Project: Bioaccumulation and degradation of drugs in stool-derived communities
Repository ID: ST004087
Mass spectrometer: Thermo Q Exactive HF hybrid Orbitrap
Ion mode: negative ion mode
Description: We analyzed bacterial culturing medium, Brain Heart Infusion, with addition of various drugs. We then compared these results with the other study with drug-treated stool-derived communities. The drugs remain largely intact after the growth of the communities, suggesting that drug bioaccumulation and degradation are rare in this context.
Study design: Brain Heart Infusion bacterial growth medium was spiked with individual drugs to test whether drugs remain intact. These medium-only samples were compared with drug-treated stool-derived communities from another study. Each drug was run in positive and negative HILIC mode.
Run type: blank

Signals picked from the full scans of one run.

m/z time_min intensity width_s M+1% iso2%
91.003 1.86 3.3e6 2 - -
161.045 1.86 1.2e6 5 8 -
61.987 1.86 1.1e6 7 - -
116.071 1.86 6.9e5 2 - -
116.071 1.88 6.3e5 1 - -
91.003 1.89 3.1e6 1 - -
146.938 1.89 1.9e6 1 - -
130.087 1.89 1.5e6 3 - -
112.985 1.91 8.6e6 3 - -
116.071 1.92 5.9e5 3 - -
130.087 1.93 1.5e6 2 - -
128.035 1.94 1.7e6 4 - -
116.071 1.94 6.5e5 1 - -
91.003 1.95 3.5e6 5 - -
61.987 1.96 1.1e6 4 - -
146.938 1.96 1.8e6 4 - -
130.087 1.96 1.6e6 3 - -
128.035 1.99 1.7e6 1 - -
130.087 1.99 1.6e6 1 - -
116.071 2.00 6.3e5 3 - -
160.841 2.01 1.6e6 7 - -
61.987 2.01 1.2e6 4 - -
112.985 2.01 8.9e6 7 - -
91.003 2.01 3.5e6 4 - -
130.087 2.04 1.6e6 2 - -
130.087 2.06 1.6e6 1 - -
146.938 2.06 1.5e6 2 - -
112.985 2.07 9.1e6 3 - -
128.035 2.07 1.6e6 7 - -
160.841 2.09 2.5e6 4 - -
146.938 2.09 1.4e6 2 - -
91.003 2.09 3.5e6 3 - -
61.987 2.09 1.1e6 3 - -
146.938 2.11 1.4e6 1 - -
118.051 2.11 3.1e5 4 - -
164.836 2.11 7.9e5 8 - -
61.987 2.12 1.1e6 3 - -
130.087 2.14 1.7e6 5 - -
140.985 2.14 3.1e5 33 - -
116.071 2.14 6.5e5 3 - -
